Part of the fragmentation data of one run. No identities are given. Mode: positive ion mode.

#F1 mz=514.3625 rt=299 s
114.032 (45), 151.107 (39), 159.101 (35), 159.119 (57), 161.057 (39), 171.138 (999), 172.141 (74), 183.107 (67), 184.076 (50), 235.105 (50), 257.146 (38), 261.103 (57), 265.189 (38), 272.267 (54), 281.211 (40), 284.157 (40), 297.247 (35), 303.218 (73), 327.238 (44), 331.106 (35), 334.242 (43), 431.285 (42), 477.287 (38), 479.335 (76), 496.296 (50), 497.333 (277), 498.324 (36), 499.296 (40)

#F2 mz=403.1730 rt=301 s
137.055 (64), 139.073 (58), 161.086 (48), 173.094 (57), 183.077 (48), 185.096 (55), 205.085 (54), 207.134 (41), 213.121 (55), 228.133 (66), 231.099 (71), 233.111 (58), 239.138 (38), 249.157 (46), 254.153 (49), 265.134 (47), 298.077 (49), 298.213 (57), 308.207 (41), 309.213 (42), 327.148 (51), 339.248 (43), 347.213 (49), 351.219 (42), 372.128 (46), 393.246 (42), 401.237 (128), 403.174 (999)

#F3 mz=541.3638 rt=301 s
89.064 (68), 125.060 (55), 133.083 (58), 152.074 (75), 155.103 (63), 171.138 (999), 172.140 (154), 173.147 (66), 177.108 (55), 206.138 (52), 227.167 (55), 245.140 (60), 249.105 (56), 259.162 (58), 277.217 (55), 283.178 (54), 291.150 (52), 295.159 (54), 303.221 (80), 311.189 (60), 320.203 (53), 489.492 (79), 505.308 (66), 506.358 (90), 507.297 (63), 508.308 (54), 539.273 (65), 541.372 (127)

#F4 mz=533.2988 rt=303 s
97.098 (102), 183.114 (98), 201.085 (124), 230.054 (151), 241.095 (98), 268.124 (116), 275.122 (134), 277.220 (99), 279.166 (119), 283.127 (112), 295.166 (105), 308.160 (96), 319.198 (108), 339.186 (107), 343.149 (96), 349.209 (182), 389.208 (131), 390.199 (108), 403.289 (104), 433.292 (142), 461.212 (101), 465.269 (96), 475.303 (102), 515.268 (104), 531.295 (122), 531.321 (130), 531.361 (359), 533.299 (999)

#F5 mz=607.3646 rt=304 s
89.058 (132), 167.070 (142), 177.055 (145), 189.086 (136), 189.111 (122), 193.048 (161), 205.156 (140), 207.140 (173), 221.112 (136), 227.124 (171), 241.187 (132), 252.138 (132), 266.154 (147), 267.149 (132), 285.092 (138), 304.283 (221), 307.096 (134), 307.179 (128), 317.189 (142), 353.100 (136), 369.261 (144), 377.230 (147), 385.190 (130), 385.249 (126), 457.282 (136), 604.386 (277), 605.399 (506), 607.359 (999)

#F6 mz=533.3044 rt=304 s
97.062 (309), 107.053 (247), 137.091 (236), 163.038 (229), 165.093 (381), 179.077 (247), 193.114 (251), 197.131 (265), 222.158 (258), 230.251 (341), 235.134 (254), 258.196 (229), 289.132 (254), 291.159 (243), 303.168 (262), 309.172 (320), 313.165 (287), 315.138 (236), 317.146 (323), 342.910 (258), 405.183 (233), 471.267 (247), 495.260 (341), 515.418 (236), 517.310 (509), 530.286 (262), 531.280 (454), 531.349 (999)

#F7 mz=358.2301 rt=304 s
90.061 (429), 109.103 (735), 127.111 (495), 130.086 (586), 142.042 (380), 163.074 (677), 170.114 (363), 171.094 (371), 171.137 (999), 174.105 (413), 179.150 (586), 189.045 (404), 193.038 (495), 228.185 (371), 230.168 (594), 233.080 (644), 275.207 (404), 277.218 (710), 293.213 (347), 299.115 (330), 299.194 (380), 305.221 (355), 310.187 (495), 313.160 (371), 323.261 (561), 324.231 (462), 342.195 (668), 343.204 (693)

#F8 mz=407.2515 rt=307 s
99.043 (53), 121.039 (132), 123.075 (49), 141.132 (68), 151.082 (82), 159.118 (61), 171.134 (58), 175.160 (56), 194.155 (52), 211.126 (43), 216.061 (54), 235.123 (43), 253.200 (62), 261.145 (45), 269.140 (43), 279.168 (56), 295.218 (43), 307.153 (66), 307.177 (59), 345.118 (81), 349.192 (43), 372.100 (47), 373.101 (192), 375.111 (52), 377.231 (62), 389.241 (301), 405.219 (49), 407.253 (999)

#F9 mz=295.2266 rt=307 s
122.105 (122), 134.104 (128), 135.118 (144), 137.129 (118), 138.093 (137), 139.113 (159), 141.088 (122), 152.114 (161), 161.131 (292), 162.137 (148), 167.110 (126), 174.142 (133), 177.129 (155), 189.108 (141), 193.157 (122), 195.151 (148), 211.131 (244), 228.116 (157), 231.231 (133), 255.232 (144), 259.183 (133), 263.205 (150), 275.202 (131), 277.178 (135), 277.219 (999), 278.218 (276), 293.184 (124), 295.229 (636)

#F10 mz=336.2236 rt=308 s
97.068 (160), 133.103 (642), 139.077 (642), 160.120 (395), 175.149 (654), 191.149 (839), 209.109 (481), 210.101 (444), 234.184 (851), 247.077 (654), 256.216 (432), 263.060 (407), 274.220 (987), 279.180 (506), 287.206 (604), 289.174 (543), 291.185 (642), 296.066 (308), 301.201 (432), 309.168 (888), 311.179 (456), 321.173 (259), 321.207 (530), 325.326 (568), 333.354 (469), 334.206 (716), 334.271 (999)

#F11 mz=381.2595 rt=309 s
95.084 (10), 96.048 (15), 117.065 (14), 125.061 (22), 125.103 (25), 131.092 (10), 168.110 (16), 182.156 (22), 188.118 (16), 221.146 (19), 227.081 (10), 265.146 (16), 277.215 (13), 287.161 (15), 291.100 (12), 302.080 (11), 302.172 (11), 322.257 (13), 323.173 (12), 337.250 (10), 345.237 (24), 347.221 (10), 363.210 (13), 363.306 (16), 375.161 (11), 379.211 (26), 379.239 (49), 381.257 (999)

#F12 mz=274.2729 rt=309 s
99.046 (202), 147.117 (193), 171.072 (87), 182.122 (183), 190.154 (106), 220.024 (94), 223.065 (125), 226.170 (108), 226.223 (91), 226.249 (108), 240.143 (120), 254.252 (120), 256.196 (108), 256.259 (619), 256.766 (60), 265.110 (120), 274.271 (999)

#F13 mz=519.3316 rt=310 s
121.065 (176), 127.073 (110), 171.138 (124), 179.109 (122), 185.096 (141), 191.101 (117), 192.110 (180), 201.172 (119), 210.087 (120), 217.149 (120), 226.996 (114), 237.132 (117), 273.153 (141), 276.130 (120), 293.215 (156), 294.175 (119), 302.047 (134), 345.234 (120), 421.221 (117), 427.216 (136), 438.306 (141), 445.248 (180), 501.312 (207), 503.386 (165), 516.361 (151), 517.271 (387), 517.317 (504), 519.333 (999)

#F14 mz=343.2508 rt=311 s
94.066 (288), 108.091 (291), 109.102 (224), 116.075 (224), 117.058 (336), 119.088 (253), 125.064 (298), 129.062 (451), 136.083 (314), 143.087 (256), 149.131 (237), 151.108 (301), 163.074 (999), 173.117 (413), 189.122 (243), 193.120 (269), 195.135 (269), 207.173 (227), 209.188 (483), 211.133 (426), 227.129 (384), 227.197 (993), 240.232 (256), 277.216 (458), 295.226 (253), 323.249 (557), 327.229 (263), 343.255 (381)

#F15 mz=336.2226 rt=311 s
106.073 (377), 107.087 (393), 109.032 (467), 154.096 (409), 173.126 (999), 193.119 (442), 207.094 (344), 208.034 (401), 219.135 (663), 239.109 (385), 246.962 (221), 248.134 (303), 259.124 (385), 259.158 (344), 260.114 (540), 261.213 (409), 267.161 (393), 273.188 (442), 274.221 (328), 278.182 (426), 283.177 (180), 300.191 (311), 305.077 (336), 317.198 (409), 318.191 (434), 334.203 (745), 334.266 (418)

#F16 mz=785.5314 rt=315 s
268.261 (978), 269.264 (301), 371.324 (999), 372.324 (199)

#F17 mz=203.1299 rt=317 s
107.087 (51), 157.123 (189), 158.117 (126), 187.038 (206), 203.126 (999)

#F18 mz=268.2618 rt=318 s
97.095 (63), 110.935 (28), 133.100 (58), 139.117 (62), 151.112 (112), 157.088 (31), 182.110 (58), 203.172 (88), 207.072 (85), 207.180 (46), 209.112 (58), 223.122 (40), 238.240 (48), 239.270 (96), 249.153 (50), 249.191 (65), 250.248 (111), 251.157 (67), 251.199 (118), 251.235 (32), 268.260 (999)

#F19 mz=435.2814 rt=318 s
101.058 (110), 110.071 (72), 111.086 (108), 121.039 (202), 123.124 (99), 127.107 (91), 159.111 (100), 160.121 (130), 172.117 (62), 175.117 (85), 184.074 (98), 188.146 (80), 198.083 (81), 262.892 (65), 271.159 (71), 278.219 (67), 280.162 (70), 299.234 (74), 352.215 (63), 383.260 (79), 399.285 (74), 414.154 (67), 415.264 (63), 417.268 (109), 418.263 (89), 433.257 (121), 433.315 (72), 435.278 (999)

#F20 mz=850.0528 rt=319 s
228.907 (36), 245.941 (40), 359.947 (68), 431.952 (37), 451.970 (34), 523.959 (38), 543.959 (56), 563.956 (52), 655.958 (56), 655.991 (31), 675.997 (86), 695.991 (59), 807.941 (80), 808.006 (999), 809.003 (170), 850.051 (367)

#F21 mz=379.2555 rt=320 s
97.101 (598), 110.070 (653), 121.105 (606), 145.095 (472), 156.075 (527), 157.119 (377), 179.178 (622), 183.119 (511), 198.147 (504), 217.159 (637), 221.156 (393), 227.112 (393), 239.170 (511), 246.185 (550), 251.157 (433), 271.170 (495), 274.140 (464), 277.164 (504), 299.143 (495), 303.191 (559), 329.259 (504), 343.267 (393), 344.267 (425), 346.206 (550), 359.258 (693), 361.266 (999), 377.227 (818), 377.273 (795)

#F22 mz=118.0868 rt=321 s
113.964 (173), 118.087 (999)

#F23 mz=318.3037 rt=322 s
93.067 (12), 95.092 (16), 107.083 (12), 111.089 (12), 130.981 (16), 155.105 (11), 162.084 (11), 175.111 (18), 175.129 (11), 185.114 (12), 187.133 (11), 191.082 (12), 195.105 (11), 203.036 (11), 205.137 (12), 222.229 (11), 231.147 (11), 252.264 (17), 264.278 (20), 270.272 (17), 273.179 (13), 273.205 (14), 282.281 (44), 283.286 (13), 300.290 (122), 301.222 (67), 301.298 (14), 318.303 (999)

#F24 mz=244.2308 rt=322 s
95.084 (27), 125.094 (52), 132.899 (9), 151.144 (33), 167.112 (40), 171.137 (29), 173.140 (73), 183.175 (25), 199.071 (45), 209.148 (37), 227.203 (49), 228.182 (24), 242.289 (40), 244.231 (999)

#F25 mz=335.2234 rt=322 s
85.062 (43), 93.076 (57), 95.051 (53), 95.089 (52), 97.102 (21), 121.068 (49), 127.072 (21), 145.130 (49), 147.126 (61), 175.117 (34), 185.046 (44), 195.094 (20), 215.066 (30), 217.147 (38), 227.188 (26), 245.198 (40), 281.253 (42), 288.187 (27), 290.002 (25), 299.176 (45), 300.238 (31), 301.215 (35), 309.167 (40), 317.135 (28), 317.174 (31), 333.209 (80), 333.269 (29), 335.225 (999)

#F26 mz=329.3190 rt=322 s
91.055 (77), 97.063 (75), 97.099 (138), 117.099 (96), 135.115 (82), 147.119 (82), 148.109 (71), 155.067 (100), 167.110 (95), 179.152 (69), 183.069 (67), 196.157 (107), 215.188 (112), 235.103 (63), 239.149 (66), 253.216 (96), 268.261 (999), 269.267 (203), 270.281 (63), 276.207 (70), 277.236 (64), 293.161 (62), 295.232 (84), 311.224 (69), 312.228 (67), 327.209 (90), 327.292 (95), 329.317 (558)

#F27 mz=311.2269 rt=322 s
119.094 (373), 133.099 (288), 142.926 (288), 155.114 (522), 156.098 (333), 165.126 (266), 167.114 (351), 173.124 (630), 174.112 (261), 178.165 (301), 183.151 (306), 195.187 (234), 208.019 (211), 213.138 (301), 213.162 (382), 215.189 (243), 251.140 (225), 255.171 (257), 259.220 (292), 267.178 (230), 268.253 (508), 268.291 (508), 275.300 (220), 278.243 (234), 291.205 (310), 293.195 (504), 293.228 (999), 300.119 (333)

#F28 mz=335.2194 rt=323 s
135.077 (999), 149.059 (714), 152.075 (821), 178.088 (797), 195.093 (654), 196.102 (214), 208.143 (821), 218.131 (785), 219.171 (940), 231.183 (309), 255.104 (428), 273.194 (951), 277.011 (297), 277.147 (476), 317.218 (488), 319.236 (500), 333.176 (476), 333.217 (547)

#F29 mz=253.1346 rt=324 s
96.091 (475), 117.080 (794), 133.102 (467), 157.126 (672), 181.160 (410), 191.179 (401), 193.163 (393), 219.211 (229), 226.155 (319), 235.205 (762), 235.242 (327), 237.156 (999), 248.081 (451)

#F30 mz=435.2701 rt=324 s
113.062 (375), 121.044 (641), 121.105 (358), 125.100 (288), 163.147 (266), 166.097 (537), 169.087 (266), 183.097 (309), 195.068 (282), 217.111 (413), 219.208 (266), 264.165 (277), 275.195 (358), 281.177 (347), 281.323 (304), 293.211 (380), 299.166 (266), 318.161 (277), 319.728 (271), 336.273 (320), 342.125 (315), 382.149 (304), 417.333 (304), 418.280 (575), 419.125 (548), 419.264 (288), 433.269 (999), 433.300 (950)

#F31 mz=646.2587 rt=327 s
149.057 (999), 150.062 (88), 225.009 (44), 315.118 (875), 316.121 (196), 332.144 (172), 333.145 (55), 337.100 (382)

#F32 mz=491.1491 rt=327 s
105.033 (268), 114.046 (94), 149.060 (726), 150.058 (116), 160.988 (135), 161.075 (99), 178.995 (174), 217.120 (138), 223.072 (90), 267.053 (101), 285.056 (149), 334.095 (999), 337.099 (101), 353.072 (89), 371.079 (275), 372.071 (117), 389.088 (209), 397.104 (122), 437.242 (118), 471.309 (105), 475.057 (156), 475.106 (779), 475.307 (106), 476.105 (151), 488.260 (161), 488.321 (113), 489.296 (139), 489.355 (119)

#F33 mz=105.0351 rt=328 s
78.940 (18), 95.049 (174), 96.050 (19), 105.033 (999)

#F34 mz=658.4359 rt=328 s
225.209 (38), 242.239 (41), 245.143 (33), 273.257 (39), 278.282 (90), 307.305 (32), 308.288 (425), 309.290 (85), 326.292 (264), 326.326 (115), 327.305 (32), 337.090 (89), 338.084 (32), 344.307 (999), 345.315 (319)

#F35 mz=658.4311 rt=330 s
125.062 (135), 143.077 (145), 157.087 (129), 236.158 (131), 244.087 (115), 244.119 (151), 265.118 (127), 277.191 (159), 283.190 (219), 290.288 (133), 300.290 (131), 302.204 (119), 308.291 (675), 309.287 (165), 326.315 (237), 339.094 (115), 342.076 (179), 343.189 (133), 344.315 (999), 345.304 (233), 347.231 (123), 390.248 (115), 395.233 (129), 415.150 (163), 446.305 (119), 501.276 (149), 517.759 (135), 655.287 (119)

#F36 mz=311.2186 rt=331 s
82.027 (116), 95.081 (114), 112.080 (118), 149.129 (130), 165.165 (141), 171.104 (143), 175.105 (122), 178.130 (105), 181.123 (126), 187.170 (137), 189.118 (198), 199.147 (139), 202.115 (128), 221.111 (122), 237.146 (145), 267.207 (107), 275.207 (280), 276.020 (111), 277.220 (324), 291.197 (124), 293.156 (145), 293.210 (999), 294.198 (139), 294.217 (135), 295.220 (114), 309.206 (278), 309.243 (126), 311.215 (570)

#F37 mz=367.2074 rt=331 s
105.068 (116), 107.087 (217), 109.068 (144), 133.090 (84), 143.033 (157), 149.059 (142), 155.107 (103), 177.117 (107), 179.098 (97), 181.155 (84), 185.133 (167), 193.143 (122), 217.092 (96), 225.001 (94), 290.215 (60), 290.243 (54), 305.214 (109), 308.707 (71), 310.910 (52), 313.242 (97), 340.231 (112), 343.188 (112), 345.208 (52), 347.181 (67), 348.173 (99), 365.138 (491), 365.180 (64), 367.202 (999)

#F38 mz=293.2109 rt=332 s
97.063 (999), 107.081 (216), 156.110 (931), 161.053 (511), 163.007 (647), 163.146 (602), 179.135 (329), 231.097 (624), 234.184 (840), 247.162 (829), 249.159 (886), 250.249 (568), 253.144 (670), 268.168 (238), 273.192 (375), 275.200 (942), 276.201 (477), 277.126 (568), 277.206 (976), 284.271 (409), 287.092 (851), 291.185 (761), 291.235 (500)

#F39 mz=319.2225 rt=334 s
91.056 (152), 95.088 (149), 107.045 (67), 107.085 (116), 109.098 (98), 133.103 (104), 143.070 (119), 149.061 (88), 149.133 (92), 151.113 (107), 163.074 (104), 171.119 (65), 181.157 (113), 217.052 (73), 217.186 (107), 230.020 (135), 245.228 (64), 288.186 (43), 299.224 (78), 301.210 (59), 303.202 (51), 307.164 (150), 319.223 (999)

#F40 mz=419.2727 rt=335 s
95.082 (68), 155.107 (61), 169.127 (105), 171.120 (100), 177.084 (63), 184.074 (101), 184.108 (99), 217.205 (88), 233.087 (82), 235.145 (93), 249.152 (68), 261.039 (109), 269.166 (72), 270.039 (66), 274.175 (79), 286.208 (104), 297.231 (71), 299.243 (97), 313.045 (62), 345.018 (68), 373.207 (68), 379.818 (62), 400.253 (67), 401.263 (63), 403.272 (121), 417.283 (146), 417.346 (137), 419.277 (999)

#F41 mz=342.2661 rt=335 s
88.041 (220), 100.083 (177), 106.049 (411), 109.066 (197), 159.061 (217), 161.096 (180), 163.076 (986), 175.109 (234), 181.120 (187), 183.042 (244), 187.108 (144), 199.154 (220), 219.201 (210), 231.176 (227), 255.122 (150), 269.208 (204), 273.200 (194), 282.236 (147), 295.225 (160), 296.231 (174), 301.153 (170), 305.215 (304), 307.204 (160), 323.260 (187), 325.243 (207), 327.165 (154), 340.323 (224), 342.267 (999)

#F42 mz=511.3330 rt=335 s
88.048 (163), 107.047 (149), 125.093 (119), 127.113 (256), 133.088 (125), 133.104 (194), 135.118 (139), 159.114 (123), 177.168 (121), 203.123 (123), 211.167 (141), 213.102 (119), 234.140 (129), 249.182 (119), 251.083 (137), 287.197 (161), 289.211 (127), 296.051 (117), 300.289 (151), 309.209 (131), 324.172 (113), 397.300 (125), 399.251 (117), 400.284 (147), 441.298 (147), 508.329 (159), 509.301 (147), 511.332 (999)

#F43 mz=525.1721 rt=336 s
104.109 (65), 109.102 (108), 132.093 (67), 143.107 (148), 147.098 (65), 167.104 (61), 204.183 (73), 225.006 (62), 246.222 (62), 249.186 (100), 250.155 (64), 257.102 (63), 282.210 (69), 300.278 (64), 305.209 (75), 311.161 (70), 313.205 (71), 334.091 (101), 351.183 (62), 366.168 (62), 473.377 (91), 506.329 (88), 506.361 (63), 507.293 (74), 507.371 (70), 509.316 (83), 523.330 (134), 525.171 (999)

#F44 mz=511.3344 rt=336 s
111.083 (171), 125.096 (325), 127.080 (221), 127.108 (166), 147.117 (161), 177.155 (161), 187.112 (166), 194.132 (196), 211.167 (154), 215.169 (171), 217.029 (161), 244.132 (171), 252.157 (181), 252.204 (179), 255.184 (159), 269.104 (164), 293.216 (169), 323.199 (183), 335.186 (218), 350.220 (171), 383.316 (169), 473.376 (159), 477.335 (191), 480.269 (176), 495.347 (221), 509.292 (250), 509.344 (226), 511.333 (999)

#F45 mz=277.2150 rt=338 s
93.068 (704), 94.075 (832), 105.071 (973), 109.105 (884), 135.083 (999), 138.093 (627), 148.119 (589), 149.129 (704), 150.096 (614), 157.048 (781), 161.142 (961), 165.122 (768), 171.125 (819), 179.030 (269), 180.146 (576), 187.111 (871), 203.095 (627), 207.133 (205), 223.132 (397), 241.187 (653), 258.715 (218), 261.129 (448)

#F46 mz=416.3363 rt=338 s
95.084 (96), 99.047 (61), 119.090 (64), 134.103 (82), 135.102 (84), 161.097 (65), 167.060 (98), 167.151 (66), 169.120 (90), 171.118 (79), 183.120 (118), 217.159 (101), 235.124 (61), 245.142 (72), 257.071 (64), 268.202 (79), 272.191 (102), 300.204 (64), 307.273 (101), 326.211 (61), 343.241 (65), 356.147 (61), 357.277 (71), 360.176 (62), 361.279 (78), 372.267 (64), 397.253 (67), 416.337 (999)

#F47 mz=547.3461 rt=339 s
97.070 (56), 107.089 (34), 121.100 (31), 125.098 (36), 145.128 (32), 177.146 (39), 193.113 (34), 202.152 (29), 204.075 (37), 221.132 (51), 242.183 (32), 270.250 (32), 283.200 (34), 291.181 (32), 303.155 (32), 305.090 (30), 305.136 (31), 319.201 (34), 413.356 (31), 429.288 (32), 433.277 (30), 490.333 (31), 527.362 (47), 544.321 (31), 545.296 (84), 545.354 (103), 545.393 (48), 547.350 (999)

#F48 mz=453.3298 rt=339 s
93.069 (189), 109.063 (121), 143.104 (134), 147.115 (147), 157.102 (134), 175.097 (151), 193.168 (147), 199.170 (999), 200.172 (257), 208.115 (191), 211.147 (162), 229.186 (134), 235.177 (123), 235.199 (191), 249.113 (270), 261.223 (165), 275.199 (200), 283.277 (127), 292.205 (151), 297.161 (173), 303.184 (191), 327.247 (167), 347.171 (151), 377.258 (121), 394.265 (145), 408.227 (158), 435.315 (296), 451.312 (198)

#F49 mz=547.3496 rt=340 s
113.136 (29), 115.074 (43), 123.039 (32), 125.058 (29), 131.072 (46), 139.104 (35), 143.086 (27), 143.109 (50), 155.110 (32), 184.071 (37), 184.108 (31), 191.101 (27), 191.145 (38), 193.160 (31), 195.093 (28), 201.175 (39), 267.158 (40), 270.154 (28), 279.147 (27), 302.308 (27), 305.175 (29), 339.238 (27), 467.311 (29), 469.318 (42), 513.330 (33), 527.331 (37), 545.342 (176), 547.343 (999)

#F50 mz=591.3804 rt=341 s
87.044 (274), 127.073 (294), 167.085 (217), 195.138 (224), 201.170 (316), 214.059 (203), 229.129 (203), 239.152 (210), 253.169 (350), 265.147 (259), 275.125 (407), 278.211 (270), 279.198 (231), 287.157 (245), 351.258 (210), 372.695 (235), 377.190 (323), 382.286 (224), 392.198 (252), 419.245 (235), 449.335 (277), 461.204 (210), 555.295 (214), 570.412 (252), 588.375 (722), 588.418 (256), 589.347 (999), 589.402 (245)

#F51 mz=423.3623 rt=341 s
83.051 (81), 111.080 (57), 135.081 (86), 151.083 (100), 155.100 (53), 181.117 (58), 192.101 (85), 199.170 (109), 217.191 (66), 226.144 (53), 240.169 (76), 241.178 (62), 251.120 (74), 257.173 (88), 266.256 (55), 278.975 (66), 289.206 (63), 291.245 (90), 320.292 (999), 321.298 (422), 371.308 (84), 385.240 (63), 397.297 (75), 403.334 (53), 405.333 (92), 407.303 (55), 421.251 (53), 421.297 (72)

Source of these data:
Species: Homo sapiens
Acquired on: maXis
Preparation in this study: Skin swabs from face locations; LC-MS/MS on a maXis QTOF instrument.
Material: facial skin swab
Time: day 1, 4 hours after first use
Treatment: Colgate facial cleanser
Project: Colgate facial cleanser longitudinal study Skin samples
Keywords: Facial cleanser, skin, temporal
